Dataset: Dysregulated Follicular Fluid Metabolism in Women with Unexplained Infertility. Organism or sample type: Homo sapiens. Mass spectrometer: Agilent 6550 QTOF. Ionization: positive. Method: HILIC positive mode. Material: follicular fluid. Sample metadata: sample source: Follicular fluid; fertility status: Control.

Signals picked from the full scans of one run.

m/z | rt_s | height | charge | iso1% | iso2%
531.4025 | 461 | 4.2e3 | - | - | -
522.2711 | 461 | 4.1e3 | - | - | -
141.0647 | 461 | 3.6e3 | - | - | -
476.2985 | 461 | 3.5e3 | - | - | -
236.1461 | 461 | 3.1e3 | - | - | -
194.1167 | 461 | 3.0e3 | - | - | -
234.0942 | 464 | 1.1e4 | - | - | -
601.3500 | 464 | 1.0e4 | 1 | 42 | -
252.1041 | 464 | 4.1e3 | - | - | -
447.2241 | 464 | 3.8e3 | - | - | -
337.2123 | 464 | 3.5e3 | - | - | -
402.1652 | 464 | 3.2e3 | - | - | -
468.1339 | 464 | 2.9e3 | - | - | -
198.1394 | 464 | 2.9e3 | - | - | -
600.3523 | 464 | 2.7e3 | - | - | -
469.1307 | 467 | 1.1e4 | - | - | -
293.1853 | 467 | 3.1e3 | - | - | -
136.0848 | 467 | 2.9e3 | - | - | -
100.1108 | 467 | 2.8e3 | - | - | -
229.1158 | 471 | 7.5e3 | - | - | -
463.1010 | 471 | 5.1e3 | - | - | -
157.0958 | 471 | 3.8e3 | - | - | -
291.1341 | 478 | 9.3e3 | - | - | -
273.1047 | 478 | 6.0e3 | - | - | -
610.3193 | 478 | 5.9e3 | - | - | -
438.2367 | 478 | 5.5e3 | - | - | -
572.3224 | 478 | 3.3e3 | - | - | -
470.1322 | 478 | 3.0e3 | - | - | -
225.1685 | 481 | 3.3e3 | - | - | -
355.0154 | 481 | 3.0e3 | - | - | -
195.1213 | 484 | 3.1e3 | - | - | -
349.1102 | 484 | 2.8e3 | - | - | -
604.3059 | 484 | 2.5e3 | - | - | -
264.1020 | 487 | 4.9e3 | - | - | -
552.3465 | 487 | 3.7e3 | - | - | -
123.0541 | 487 | 3.3e3 | - | - | -
552.3092 | 487 | 2.9e3 | - | - | -
309.1794 | 491 | 1.0e4 | - | - | -
290.2665 | 491 | 4.4e3 | - | - | -
676.1726 | 491 | 3.0e3 | - | - | -
254.1429 | 494 | 5.7e3 | - | - | -
310.1821 | 497 | 4.4e3 | - | - | -
333.1779 | 497 | 3.9e3 | - | - | -
479.2330 | 497 | 2.9e3 | - | - | -
339.1978 | 501 | 6.0e3 | - | - | -
111.0529 | 501 | 5.6e3 | - | - | -
292.0809 | 501 | 3.1e3 | - | - | -
300.2000 | 501 | 2.9e3 | - | - | -
256.1221 | 504 | 6.2e3 | - | - | -
157.0596 | 504 | 5.1e3 | - | - | -
377.1348 | 504 | 4.1e3 | - | - | -
363.1738 | 504 | 3.9e3 | - | - | -
261.1247 | 504 | 3.5e3 | - | - | -
520.3256 | 504 | 3.3e3 | - | - | -
369.1847 | 507 | 9.1e3 | - | - | -
450.2684 | 507 | 4.1e3 | - | - | -
549.2660 | 507 | 3.6e3 | - | - | -
275.2749 | 507 | 3.4e3 | - | - | -
618.3241 | 507 | 3.4e3 | - | - | -
367.1382 | 507 | 3.3e3 | - | - | -
243.1427 | 507 | 3.3e3 | - | - | -
154.1323 | 507 | 2.8e3 | - | - | -
302.3028 | 511 | 3.9e3 | - | - | -
389.1818 | 511 | 2.7e3 | - | - | -
201.1003 | 514 | 7.7e3 | - | - | -
267.1324 | 514 | 3.9e3 | - | - | -
377.1845 | 514 | 3.4e3 | - | - | -
339.1627 | 517 | 5.4e3 | - | - | -
595.3396 | 521 | 3.9e3 | - | - | -
202.1782 | 521 | 3.0e3 | - | - | -
267.1135 | 524 | 5.3e3 | - | - | -
434.2099 | 524 | 4.3e3 | - | - | -
318.0999 | 524 | 3.6e3 | - | - | -
475.1843 | 524 | 2.9e3 | - | - | -
253.1611 | 527 | 5.0e3 | - | - | -
246.2404 | 527 | 3.3e3 | - | - | -
520.2846 | 527 | 2.9e3 | - | - | -
267.1208 | 531 | 5.1e3 | - | - | -
124.0380 | 531 | 3.0e3 | - | - | -
347.1222 | 534 | 6.0e3 | - | - | -
447.2248 | 534 | 4.3e3 | - | - | -
538.3293 | 534 | 3.8e3 | - | - | -
609.3382 | 534 | 3.2e3 | - | - | -
377.0013 | 534 | 3.1e3 | - | - | -
319.1657 | 534 | 2.6e3 | - | - | -
300.1995 | 537 | 3.0e3 | - | - | -
674.1736 | 545 | 3.7e3 | - | - | -
468.1336 | 545 | 2.8e3 | - | - | -
479.2946 | 548 | 3.7e3 | - | - | -
413.2459 | 548 | 3.6e3 | - | - | -
267.1140 | 552 | 4.6e3 | - | - | -
391.2803 | 552 | 4.3e3 | - | - | -
676.1726 | 552 | 2.8e3 | - | - | -
254.1036 | 555 | 1.0e4 | - | - | -
431.1533 | 555 | 4.7e3 | - | - | -
267.1326 | 555 | 3.8e3 | - | - | -
470.0925 | 555 | 3.2e3 | - | - | -
496.3332 | 555 | 2.9e3 | - | - | -
265.0013 | 558 | 4.7e3 | - | - | -
811.6608 | 558 | 4.7e3 | - | - | -
785.6457 | 558 | 4.5e3 | - | - | -
567.3167 | 558 | 3.8e3 | - | - | -
154.1323 | 558 | 3.4e3 | - | - | -
502.2250 | 558 | 3.2e3 | - | - | -
268.1108 | 558 | 3.0e3 | - | - | -
238.9817 | 558 | 3.0e3 | - | - | -
158.0616 | 558 | 2.9e3 | - | - | -
471.0887 | 562 | 1.1e4 | 1 | 27 | -
417.1768 | 562 | 9.2e3 | - | - | -
787.6612 | 562 | 8.6e3 | 1 | 53 | -
675.1707 | 562 | 7.6e3 | - | - | -
347.1389 | 562 | 6.5e3 | - | - | -
233.0826 | 562 | 4.3e3 | - | - | -
515.3157 | 562 | 3.6e3 | - | - | -
548.3150 | 562 | 3.4e3 | - | - | -
152.0543 | 562 | 3.4e3 | - | - | -
419.3111 | 562 | 3.3e3 | - | - | -
371.0437 | 562 | 3.0e3 | - | - | -
542.1263 | 562 | 2.9e3 | - | - | -
278.1065 | 562 | 2.8e3 | - | - | -
360.1555 | 565 | 1.1e4 | - | - | -
360.0957 | 565 | 7.5e3 | - | - | -
392.0311 | 565 | 5.8e3 | - | - | -
222.0783 | 565 | 5.8e3 | - | - | -
281.0307 | 565 | 5.5e3 | - | - | -
153.0642 | 565 | 4.1e3 | - | - | -
134.0266 | 565 | 3.9e3 | - | - | -
113.0041 | 565 | 3.9e3 | - | - | -
379.1021 | 565 | 3.5e3 | - | - | -
393.1174 | 565 | 3.3e3 | - | - | -
543.3465 | 565 | 3.2e3 | - | - | -
179.0550 | 565 | 3.0e3 | - | - | -
503.1870 | 565 | 2.9e3 | - | - | -
261.0885 | 565 | 2.8e3 | - | - | -
219.1010 | 565 | 2.5e3 | - | - | -
223.9747 | 568 | 4.8e3 | - | - | -
216.9828 | 568 | 4.4e3 | - | - | -
141.0354 | 568 | 3.8e3 | - | - | -
488.2132 | 568 | 3.5e3 | - | - | -
119.0336 | 568 | 3.1e3 | - | - | -
102.0538 | 568 | 3.1e3 | - | - | -
801.6762 | 568 | 2.7e3 | - | - | -
273.0884 | 572 | 5.4e3 | - | - | -
344.1264 | 572 | 5.1e3 | - | - | -
349.1571 | 572 | 4.4e3 | - | - | -
260.0946 | 572 | 3.6e3 | - | - | -
384.1124 | 572 | 3.3e3 | - | - | -
358.1416 | 572 | 3.1e3 | - | - | -
467.2926 | 572 | 2.8e3 | - | - | -
141.0645 | 572 | 2.7e3 | - | - | -
319.1306 | 575 | 6.4e3 | - | - | -
433.1524 | 575 | 4.5e3 | - | - | -
293.1849 | 575 | 2.8e3 | - | - | -
331.1407 | 575 | 2.6e3 | - | - | -
703.5681 | 578 | 1.1e4 | 1 | 45 | -
536.3165 | 578 | 3.5e3 | - | - | -
361.1557 | 578 | 3.1e3 | - | - | -
300.1992 | 578 | 2.7e3 | - | - | -
552.3135 | 582 | 2.8e3 | - | - | -
475.1817 | 585 | 2.8e3 | - | - | -
731.5996 | 588 | 6.6e3 | 1 | 46 | -
492.2832 | 588 | 3.8e3 | - | - | -
146.0864 | 588 | 2.4e3 | - | - | -
759.6303 | 592 | 5.2e3 | 1 | 47 | -
318.1008 | 592 | 3.2e3 | - | - | -
141.1008 | 592 | 3.1e3 | - | - | -
280.1747 | 592 | 3.0e3 | - | - | -
209.1377 | 592 | 2.8e3 | - | - | -
245.0934 | 596 | 3.0e3 | - | - | -
649.3637 | 596 | 2.7e3 | - | - | -
561.3028 | 599 | 2.6e3 | - | - | -
347.1235 | 602 | 6.5e3 | - | - | -
622.3183 | 602 | 4.3e3 | - | - | -
225.1682 | 602 | 2.8e3 | - | - | -
552.3021 | 602 | 2.6e3 | - | - | -
402.2098 | 606 | 4.2e3 | - | - | -
296.1679 | 606 | 2.7e3 | - | - | -
334.1084 | 609 | 6.1e3 | - | - | -
339.1846 | 609 | 5.6e3 | - | - | -
264.1000 | 609 | 4.1e3 | - | - | -
549.2664 | 609 | 3.6e3 | - | - | -
319.1636 | 609 | 2.6e3 | - | - | -
473.1992 | 609 | 2.4e3 | - | - | -
479.2464 | 613 | 2.7e3 | - | - | -
548.2871 | 613 | 2.3e3 | - | - | -
404.1432 | 616 | 8.7e3 | - | - | -
253.1570 | 616 | 4.5e3 | - | - | -
526.3036 | 616 | 4.0e3 | - | - | -
439.2688 | 616 | 2.7e3 | - | - | -
377.1346 | 619 | 3.7e3 | - | - | -
292.0804 | 619 | 2.9e3 | - | - | -
264.1018 | 623 | 4.5e3 | - | - | -
520.2863 | 623 | 2.7e3 | - | - | -
618.3226 | 623 | 2.7e3 | - | - | -
472.0907 | 623 | 2.7e3 | - | - | -
215.1477 | 627 | 2.6e3 | - | - | -
318.1454 | 630 | 5.7e3 | - | - | -
229.0987 | 630 | 2.8e3 | - | - | -
402.1673 | 630 | 2.7e3 | - | - | -
253.1442 | 633 | 3.7e3 | - | - | -
